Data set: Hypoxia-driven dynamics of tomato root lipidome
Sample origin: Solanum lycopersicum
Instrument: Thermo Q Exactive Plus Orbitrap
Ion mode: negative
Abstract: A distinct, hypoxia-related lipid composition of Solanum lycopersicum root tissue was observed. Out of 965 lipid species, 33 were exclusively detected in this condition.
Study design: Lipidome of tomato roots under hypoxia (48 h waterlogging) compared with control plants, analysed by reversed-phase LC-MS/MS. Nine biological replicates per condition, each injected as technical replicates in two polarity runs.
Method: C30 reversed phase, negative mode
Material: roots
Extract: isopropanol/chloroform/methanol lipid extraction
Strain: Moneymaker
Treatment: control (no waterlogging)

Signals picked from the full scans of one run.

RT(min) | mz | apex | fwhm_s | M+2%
7.47 | 100.9245 | 2.9e5 | 6 | -
7.48 | 113.0225 | 1.3e5 | 3 | -
7.52 | 117.9177 | 2.7e5 | 12 | -
7.53 | 117.9349 | 5.1e5 | 9 | -
7.53 | 142.9277 | 4.2e5 | 6 | -
7.53 | 134.8933 | 3.2e5 | 10 | -
7.53 | 131.9143 | 2.7e5 | 19 | -
7.53 | 130.9277 | 1.6e5 | 13 | -
7.53 | 112.9800 | 1.3e5 | 10 | -
7.53 | 115.9151 | 6.6e4 | 12 | -
7.53 | 144.9165 | 6.3e4 | 11 | -
7.54 | 113.9248 | 3.9e5 | 3 | -
7.56 | 113.0237 | 9.8e4 | 4 | -
7.57 | 112.9461 | 1.0e5 | 3 | -
7.57 | 113.9248 | 4.2e5 | 3 | -
7.57 | 605.4058 | 2.2e5 | 18 | -
7.59 | 112.9447 | 1.1e5 | 3 | -
7.61 | 113.0227 | 1.4e5 | 3 | -
7.63 | 118.9228 | 3.8e5 | 5 | -
7.63 | 112.9804 | 1.4e5 | 10 | -
7.63 | 158.9897 | 8.2e4 | 18 | -
7.64 | 142.9278 | 4.4e5 | 4 | -
7.64 | 113.0234 | 1.3e5 | 5 | -
7.64 | 101.9226 | 8.0e4 | 22 | -
7.64 | 144.9168 | 6.8e4 | 11 | -
7.65 | 121.0281 | 1.2e5 | 122 | -
7.65 | 117.9349 | 5.0e5 | 4 | -
7.65 | 100.9245 | 2.9e5 | 4 | -
7.70 | 580.3619 | 3.3e5 | 12 | -
7.72 | 149.9357 | 3.6e5 | 33 | -
7.72 | 522.3563 | 2.2e5 | 8 | 8
7.72 | 112.9804 | 1.2e5 | 9 | -
7.72 | 113.0224 | 1.2e5 | 5 | -
7.72 | 417.8758 | 7.9e4 | 21 | -
7.73 | 100.9245 | 2.6e5 | 7 | -
7.73 | 241.9133 | 6.3e4 | 63 | -
7.75 | 158.9897 | 7.3e4 | 36 | -
7.76 | 112.9454 | 1.0e5 | 12 | -
7.77 | 134.8933 | 3.1e5 | 9 | -
7.78 | 113.9248 | 4.2e5 | 18 | -
7.78 | 118.9228 | 4.3e5 | 8 | -
7.78 | 117.9177 | 2.6e5 | 9 | -
7.78 | 112.9800 | 1.2e5 | 5 | -
7.78 | 146.9222 | 9.3e4 | 7 | -
7.80 | 113.0233 | 1.3e5 | 2 | -
7.83 | 142.9278 | 4.4e5 | 11 | -
7.84 | 118.9228 | 3.9e5 | 5 | -
7.84 | 112.9459 | 1.0e5 | 4 | -
7.87 | 115.9149 | 6.5e4 | 9 | -
7.89 | 303.8984 | 5.3e5 | 44 | -
7.89 | 142.9277 | 5.0e5 | 3 | -
7.89 | 134.8933 | 3.7e5 | 6 | -
7.89 | 112.9804 | 1.2e5 | 10 | -
7.89 | 131.9143 | 2.5e5 | 13 | -
7.90 | 112.9803 | 1.1e5 | 20 | -
7.90 | 112.9449 | 1.0e5 | 11 | -
7.94 | 199.8503 | 3.5e5 | 43 | 6
7.94 | 121.0281 | 1.3e5 | 57 | -
7.94 | 327.2904 | 9.6e4 | 8 | -
7.97 | 113.0224 | 1.0e5 | 8 | -
7.99 | 729.1782 | 1.0e5 | 6 | 48
7.99 | 115.9148 | 8.9e4 | 36 | -
8.00 | 144.9162 | 9.4e4 | 49 | -
8.00 | 336.8556 | 7.0e4 | 26 | -
8.02 | 163.8963 | 8.3e4 | 69 | -
8.02 | 115.9592 | 7.8e4 | 6 | -
8.02 | 159.0384 | 6.4e4 | 12 | -
8.05 | 144.8651 | 8.9e4 | 27 | -
8.06 | 173.9252 | 3.7e5 | 28 | -
8.06 | 204.8819 | 8.9e4 | 11 | -
8.06 | 206.8826 | 8.5e4 | 18 | -
8.06 | 116.9237 | 8.2e4 | 13 | -
8.08 | 280.8982 | 1.5e5 | 12 | -
8.08 | 144.8668 | 6.8e4 | 12 | -
8.10 | 134.8933 | 5.2e5 | 14 | -
8.10 | 134.9205 | 1.7e5 | 13 | -
8.10 | 159.9380 | 9.3e4 | 17 | -
8.10 | 158.8920 | 7.4e4 | 12 | -
8.12 | 399.3477 | 6.6e4 | 12 | -
8.16 | 160.9344 | 4.0e5 | 19 | -
8.16 | 412.1922 | 2.2e5 | 15 | -
8.16 | 128.0339 | 1.5e5 | 8 | -
8.16 | 138.0184 | 1.1e5 | 142 | -
8.16 | 343.8521 | 1.1e5 | 17 | -
8.16 | 100.9446 | 8.5e4 | 16 | -
8.16 | 314.8607 | 7.7e4 | 15 | -
8.16 | 459.1440 | 6.9e4 | 14 | -
8.16 | 478.8299 | 6.6e4 | 8 | -
8.19 | 341.8572 | 3.5e5 | 15 | -
8.19 | 146.9204 | 3.4e5 | 72 | -
8.19 | 180.9724 | 2.4e5 | 15 | -
8.19 | 134.9205 | 2.0e5 | 32 | -
8.19 | 171.9459 | 1.8e5 | 17 | -
8.19 | 332.8264 | 1.7e5 | 15 | -
8.19 | 101.9399 | 1.5e5 | 44 | -
8.19 | 145.9255 | 1.5e5 | 80 | -
8.19 | 115.9227 | 1.1e5 | 43 | -
8.19 | 101.9226 | 1.1e5 | 34 | -
8.19 | 445.1494 | 8.6e4 | 14 | -
8.19 | 192.8895 | 8.5e4 | 57 | -
8.19 | 329.9015 | 7.8e4 | 30 | -
8.19 | 189.8881 | 7.6e4 | 60 | -
8.19 | 291.1601 | 7.0e4 | 13 | -
8.19 | 116.9679 | 6.8e4 | 48 | -
8.21 | 342.8549 | 4.5e5 | 16 | -
8.21 | 131.9143 | 3.3e5 | 60 | -
8.21 | 206.9721 | 1.4e5 | 25 | -
8.21 | 176.9122 | 7.4e4 | 14 | -
8.21 | 331.8286 | 6.9e4 | 15 | -
8.24 | 261.9141 | 3.6e5 | 15 | -
8.24 | 183.8970 | 2.0e5 | 25 | -
8.24 | 251.8852 | 1.5e5 | 25 | -
8.24 | 187.8879 | 1.4e5 | 59 | -
8.24 | 721.4200 | 1.4e5 | 10 | -
8.24 | 160.8915 | 1.2e5 | 28 | -
8.24 | 340.8595 | 1.1e5 | 22 | -
8.24 | 293.1759 | 1.1e5 | 15 | -
8.24 | 260.9161 | 9.4e4 | 26 | -
8.24 | 147.9200 | 8.5e4 | 216 | -
8.24 | 253.8822 | 6.5e4 | 14 | -
8.26 | 194.9235 | 4.3e5 | 557 | -
8.26 | 216.8790 | 4.0e5 | 62 | -
8.26 | 115.8783 | 1.3e5 | 10 | -
8.26 | 158.9660 | 1.1e5 | 27 | -
8.26 | 776.5531 | 9.7e4 | 6 | -
8.26 | 175.8651 | 9.5e4 | 22 | -
8.26 | 633.4367 | 9.0e4 | 13 | -
8.26 | 283.2642 | 8.0e4 | 13 | -
8.26 | 115.9404 | 7.3e4 | 43 | -
8.26 | 139.9068 | 6.6e4 | 24 | -
8.29 | 113.9875 | 4.5e5 | 60 | -
8.29 | 219.8781 | 4.4e5 | 62 | -
8.29 | 130.9277 | 3.9e5 | 40 | -
8.29 | 533.3515 | 3.8e5 | 7 | -
8.29 | 661.3934 | 3.4e5 | 14 | 10
8.29 | 583.3768 | 2.2e5 | 7 | 21
8.29 | 173.8681 | 1.7e5 | 17 | -
8.29 | 112.9801 | 1.5e5 | 30 | -
8.29 | 112.9447 | 1.4e5 | 10 | -
8.29 | 112.9808 | 1.3e5 | 17 | -
8.29 | 188.8871 | 1.2e5 | 37 | -
8.29 | 461.1446 | 1.2e5 | 13 | -
8.29 | 139.0058 | 1.1e5 | 18 | -
8.29 | 293.0491 | 8.5e4 | 22 | -
8.29 | 185.8942 | 8.2e4 | 21 | -
8.29 | 311.1688 | 7.9e4 | 10 | -
8.29 | 325.1841 | 7.6e4 | 12 | -
8.29 | 265.1478 | 7.3e4 | 18 | -
8.29 | 131.8750 | 6.6e4 | 12 | -
8.29 | 381.1949 | 6.5e4 | 13 | -
8.31 | 114.9327 | 5.4e5 | 42 | -
8.31 | 220.8769 | 4.4e5 | 63 | -
8.31 | 221.8782 | 2.5e5 | 63 | -
8.31 | 190.8874 | 1.8e5 | 60 | -
8.31 | 701.4245 | 1.3e5 | 7 | -
8.31 | 184.8889 | 1.3e5 | 59 | -
8.31 | 100.9446 | 9.9e4 | 13 | -
8.31 | 129.8779 | 8.3e4 | 20 | -
8.33 | 687.4090 | 5.4e5 | 18 | 11
8.33 | 609.3926 | 3.1e5 | 11 | 37
8.33 | 837.4825 | 2.5e5 | 10 | 21
8.33 | 159.0391 | 2.1e5 | 21 | -
8.33 | 146.9265 | 1.8e5 | 63 | -
8.33 | 102.9305 | 1.7e5 | 40 | -
8.33 | 113.0229 | 1.6e5 | 21 | -
8.33 | 115.9235 | 1.5e5 | 50 | -
8.33 | 158.9108 | 1.5e5 | 41 | -
8.33 | 636.4116 | 1.4e5 | 8 | -
8.33 | 115.9596 | 1.3e5 | 27 | -
8.33 | 144.9282 | 1.1e5 | 67 | -
8.33 | 194.9050 | 9.0e4 | 28 | -
8.33 | 196.8781 | 9.0e4 | 36 | -
8.33 | 146.9378 | 8.3e4 | 39 | -
8.33 | 144.9787 | 8.2e4 | 27 | -
8.33 | 180.8611 | 7.7e4 | 17 | -
8.36 | 135.8936 | 1.1e5 | 31 | -
8.38 | 170.8323 | 8.5e4 | 18 | -
8.38 | 188.9488 | 6.2e4 | 29 | -
8.40 | 186.8871 | 8.3e4 | 55 | -
8.40 | 128.9272 | 7.6e4 | 47 | -
8.40 | 241.8562 | 6.9e4 | 24 | -
8.45 | 149.9357 | 3.7e5 | 6 | -
8.45 | 231.9313 | 1.5e5 | 45 | -
8.45 | 101.9226 | 1.2e5 | 43 | -
8.47 | 160.9899 | 7.4e4 | 54 | -
8.47 | 144.9790 | 7.2e4 | 24 | -
8.49 | 624.4246 | 2.6e5 | 9 | 9
8.49 | 218.8773 | 2.4e5 | 62 | -
8.49 | 621.4279 | 1.2e5 | 17 | -
8.50 | 224.8797 | 2.7e5 | 61 | -
8.50 | 115.8796 | 1.2e5 | 31 | -
8.50 | 112.9807 | 1.1e5 | 4 | -
8.50 | 115.9154 | 1.1e5 | 40 | -
8.54 | 136.8904 | 2.6e5 | 48 | -
8.56 | 115.9603 | 9.8e4 | 19 | -
8.58 | 857.4666 | 1.1e5 | 7 | -
8.61 | 837.4826 | 4.6e5 | 5 | 17
8.61 | 159.0401 | 1.3e5 | 21 | -
8.61 | 903.4563 | 8.8e4 | 9 | -
8.63 | 341.8572 | 1.9e5 | 13 | -
8.63 | 158.9679 | 1.6e5 | 16 | -
8.65 | 853.4874 | 3.2e5 | 7 | 14
8.65 | 206.8826 | 1.1e5 | 12 | -
8.65 | 343.8522 | 8.7e4 | 10 | -
8.65 | 252.9803 | 6.6e4 | 12 | -
8.66 | 340.8595 | 8.5e4 | 10 | -
8.67 | 117.9177 | 4.4e5 | 22 | -
8.67 | 173.9252 | 4.0e5 | 33 | -
8.67 | 160.9344 | 3.3e5 | 22 | -
8.67 | 115.9594 | 1.1e5 | 11 | -
8.67 | 112.9461 | 1.0e5 | 35 | -
8.67 | 194.8825 | 9.5e4 | 41 | -
8.67 | 210.9159 | 8.7e4 | 130 | -
8.67 | 144.9170 | 7.8e4 | 30 | -
8.67 | 158.8921 | 7.2e4 | 18 | -
8.67 | 161.8929 | 7.1e4 | 22 | -
8.67 | 204.8819 | 6.2e4 | 22 | -
8.69 | 342.8549 | 2.8e5 | 12 | -
8.69 | 162.8923 | 2.1e5 | 58 | -
8.69 | 197.9624 | 1.6e5 | 47 | -
8.69 | 118.9351 | 1.3e5 | 33 | -
8.69 | 159.8928 | 1.2e5 | 58 | -
8.69 | 332.8264 | 9.3e4 | 11 | -
8.69 | 164.8943 | 8.1e4 | 59 | -
8.70 | 101.9323 | 4.4e5 | 24 | -
8.70 | 294.9502 | 1.5e5 | 31 | -
8.70 | 158.9681 | 1.3e5 | 16 | -
8.70 | 156.8938 | 1.3e5 | 22 | -
8.70 | 333.8557 | 6.3e4 | 30 | -
8.72 | 200.8581 | 4.2e5 | 35 | -
8.72 | 114.9326 | 3.4e5 | 25 | -
8.72 | 594.3777 | 1.6e5 | 13 | -
8.72 | 115.9154 | 1.1e5 | 30 | -
8.72 | 159.9380 | 8.7e4 | 12 | -
8.73 | 188.8870 | 1.0e5 | 29 | -
8.73 | 317.0057 | 7.7e4 | 23 | -
8.75 | 115.8782 | 7.6e4 | 16 | -
8.78 | 789.4796 | 2.7e5 | 7 | 14
8.78 | 213.9101 | 1.3e5 | 50 | -
8.78 | 144.9164 | 7.3e4 | 14 | -
8.81 | 259.9005 | 2.5e5 | 35 | -
8.81 | 112.9804 | 9.5e4 | 17 | -
8.82 | 113.0228 | 1.2e5 | 4 | -
8.82 | 115.9593 | 8.5e4 | 15 | -
8.83 | 200.8509 | 7.3e4 | 23 | -
8.85 | 303.8984 | 4.1e5 | 25 | -
8.85 | 130.9277 | 2.6e5 | 9 | -
8.85 | 121.0281 | 1.4e5 | 109 | -
8.85 | 163.8962 | 7.8e4 | 24 | -
8.87 | 142.9278 | 5.5e5 | 22 | -
8.87 | 199.8503 | 2.8e5 | 27 | -
8.87 | 280.8982 | 1.7e5 | 22 | -
8.87 | 257.9084 | 1.4e5 | 25 | -
8.87 | 336.8555 | 9.0e4 | 31 | -
8.88 | 112.9804 | 1.2e5 | 16 | -
8.88 | 144.9164 | 6.9e4 | 13 | -
8.89 | 100.9245 | 3.0e5 | 7 | -
8.89 | 201.8583 | 1.0e5 | 41 | -
8.89 | 334.8546 | 6.2e4 | 34 | -
8.92 | 414.2078 | 8.5e4 | 13 | -
8.94 | 271.0159 | 1.9e5 | 45 | -
8.94 | 113.0233 | 1.4e5 | 4 | -
8.94 | 341.3061 | 6.3e4 | 7 | -
8.95 | 607.4216 | 1.7e5 | 10 | -
8.96 | 144.9167 | 6.5e4 | 9 | -
8.99 | 115.9151 | 7.4e4 | 13 | -
9.00 | 100.9245 | 2.9e5 | 7 | -
9.00 | 130.9277 | 2.1e5 | 16 | -
9.00 | 304.8984 | 9.0e4 | 28 | -
9.00 | 115.9604 | 6.7e4 | 11 | -
9.00 | 113.9248 | 5.0e5 | 4 | -
9.00 | 113.9875 | 3.6e5 | 29 | -
9.00 | 160.9173 | 1.4e5 | 96 | -
9.00 | 113.0229 | 1.4e5 | 4 | -
9.00 | 256.9060 | 1.2e5 | 34 | -
9.00 | 260.8989 | 7.7e4 | 33 | -
9.00 | 144.9791 | 6.3e4 | 7 | -
9.01 | 118.9228 | 3.1e5 | 5 | -
9.03 | 117.9176 | 2.4e5 | 3 | -
9.04 | 113.9875 | 3.7e5 | 3 | -
9.05 | 113.0238 | 1.1e5 | 3 | -
9.06 | 117.9177 | 2.6e5 | 7 | -
9.07 | 112.9802 | 1.3e5 | 17 | -
9.07 | 112.9449 | 1.2e5 | 11 | -
9.07 | 765.4712 | 1.0e5 | 8 | 12
9.08 | 134.8935 | 4.4e5 | 6 | -
9.08 | 804.1974 | 7.5e4 | 10 | -
9.14 | 112.9802 | 1.4e5 | 11 | -
9.15 | 117.9349 | 4.9e5 | 9 | -
9.15 | 176.9124 | 6.6e4 | 2 | -
9.16 | 158.9897 | 7.5e4 | 30 | -
9.17 | 113.9875 | 4.1e5 | 15 | -
9.17 | 118.9228 | 2.5e5 | 9 | -
9.17 | 117.9177 | 2.4e5 | 3 | -
9.17 | 100.9245 | 2.3e5 | 8 | -
9.17 | 113.0234 | 1.6e5 | 2 | -
9.17 | 112.9808 | 1.3e5 | 7 | -
9.17 | 796.5135 | 1.1e5 | 16 | -
9.19 | 117.9349 | 5.3e5 | 9 | -
9.19 | 619.4214 | 2.9e5 | 16 | 12
9.21 | 130.9277 | 1.4e5 | 8 | -
9.21 | 112.9874 | 1.3e5 | 10 | -
9.25 | 113.0229 | 1.4e5 | 3 | -
9.25 | 112.9799 | 1.4e5 | 6 | -
9.25 | 156.9799 | 3.1e5 | 6 | -
9.25 | 117.9177 | 2.0e5 | 8 | -
9.26 | 113.9248 | 3.1e5 | 3 | -
9.27 | 112.9455 | 1.3e5 | 13 | -
9.30 | 113.9248 | 2.7e5 | 5 | -
9.30 | 859.4828 | 6.4e4 | 6 | -
9.34 | 112.9802 | 1.3e5 | 9 | -
9.35 | 803.1968 | 2.5e5 | 5 | 55
9.36 | 113.0235 | 1.2e5 | 6 | -
9.37 | 112.9804 | 1.2e5 | 12 | -
9.39 | 633.4371 | 8.7e4 | 10 | -
9.40 | 113.0225 | 1.3e5 | 3 | -
9.42 | 113.9248 | 1.7e5 | 6 | -
9.43 | 638.4403 | 1.1e5 | 15 | -
9.46 | 113.9248 | 1.5e5 | 2 | -
9.46 | 112.9805 | 1.1e5 | 9 | -
9.46 | 112.9457 | 1.0e5 | 6 | -
9.49 | 113.9875 | 3.2e5 | 2 | -
9.49 | 112.9444 | 8.8e4 | 2 | -
9.49 | 113.0221 | 6.9e4 | 5 | -
9.53 | 839.4981 | 2.0e5 | 6 | 19
9.55 | 116.9196 | 3.9e5 | 4 | -
9.55 | 113.9248 | 1.6e5 | 5 | -
9.55 | 829.4872 | 8.3e4 | 7 | 10
9.56 | 113.9875 | 3.4e5 | 4 | -
9.58 | 817.4873 | 2.2e5 | 7 | 15
9.58 | 109.0663 | 1.4e5 | 6 | -
9.58 | 113.0230 | 1.3e5 | 9 | -
9.58 | 112.9803 | 1.1e5 | 11 | -
9.58 | 109.1778 | 7.7e4 | 6 | -
9.60 | 117.9177 | 1.6e5 | 4 | -
9.61 | 131.9143 | 1.5e5 | 6 | -
9.62 | 142.9277 | 2.6e5 | 6 | -
9.64 | 112.9802 | 1.1e5 | 10 | -
9.65 | 608.3933 | 1.5e5 | 11 | -
9.65 | 112.9446 | 1.1e5 | 6 | -
9.66 | 117.9177 | 1.8e5 | 3 | -
9.68 | 691.4342 | 1.2e5 | 31 | -
9.71 | 550.3877 | 4.5e5 | 9 | 7
9.71 | 100.9245 | 1.8e5 | 12 | -
9.71 | 838.4329 | 9.5e4 | 4 | 24
9.71 | 187.8879 | 6.8e4 | 10 | -
9.72 | 134.8933 | 5.1e5 | 6 | -
9.72 | 222.8776 | 2.9e5 | 11 | -
9.72 | 156.9799 | 2.8e5 | 9 | -
9.72 | 219.8780 | 2.2e5 | 12 | 60
9.72 | 220.8769 | 1.9e5 | 12 | -
9.72 | 200.8581 | 1.8e5 | 10 | -
9.72 | 136.8903 | 1.5e5 | 10 | -
9.72 | 224.8797 | 1.3e5 | 11 | -
9.72 | 134.9205 | 7.4e4 | 23 | -
9.72 | 336.8555 | 6.5e4 | 9 | -
9.73 | 258.9006 | 5.4e5 | 10 | -
9.73 | 113.9248 | 2.9e5 | 19 | -
9.73 | 216.8790 | 1.9e5 | 12 | -
9.73 | 259.9005 | 1.3e5 | 9 | -
9.73 | 218.8773 | 1.3e5 | 12 | -
9.73 | 160.9173 | 1.1e5 | 16 | -
9.73 | 190.8875 | 8.7e4 | 10 | -
9.73 | 780.4820 | 8.0e4 | 8 | 20
9.73 | 256.9060 | 6.3e4 | 9 | -
9.74 | 117.9349 | 4.4e5 | 4 | -
9.74 | 621.4371 | 3.7e5 | 13 | -
9.74 | 117.9177 | 1.8e5 | 6 | -
9.76 | 806.4970 | 1.3e5 | 7 | 12
9.79 | 112.9804 | 1.3e5 | 13 | -
9.79 | 146.9222 | 9.2e4 | 23 | -
9.81 | 112.9805 | 1.2e5 | 8 | -
9.82 | 100.9245 | 1.5e5 | 8 | -
9.82 | 113.0237 | 1.3e5 | 6 | -
9.84 | 117.9349 | 3.7e5 | 6 | -
9.84 | 156.9799 | 3.2e5 | 3 | -
9.84 | 810.5290 | 1.2e5 | 9 | 13
9.84 | 131.0336 | 1.1e5 | 429 | -
9.84 | 158.9898 | 8.2e4 | 37 | -
9.87 | 113.0228 | 1.6e5 | 3 | -
9.89 | 112.9446 | 1.2e5 | 6 | -
9.89 | 789.5157 | 1.1e5 | 5 | 15
9.91 | 356.3252 | 2.0e5 | 11 | -
9.94 | 112.9801 | 1.7e5 | 13 | -
9.94 | 784.5136 | 6.5e4 | 8 | -
9.95 | 772.5135 | 2.9e5 | 7 | 14
9.95 | 131.9143 | 1.8e5 | 5 | -
9.96 | 113.9875 | 4.6e5 | 25 | -
9.96 | 133.9223 | 2.8e5 | 26 | -
9.96 | 100.9245 | 2.1e5 | 6 | -
9.96 | 145.9255 | 9.3e4 | 45 | -
9.96 | 162.0185 | 6.7e4 | 148 | -
9.96 | 112.9894 | 6.2e4 | 38 | -
9.98 | 142.9278 | 3.9e5 | 16 | -
9.99 | 117.9349 | 5.3e5 | 6 | -
9.99 | 303.8983 | 1.8e5 | 26 | -
9.99 | 199.8503 | 1.5e5 | 25 | -
9.99 | 101.9399 | 1.1e5 | 27 | -
9.99 | 342.8548 | 6.4e4 | 25 | -
10.00 | 113.9248 | 4.3e5 | 20 | -
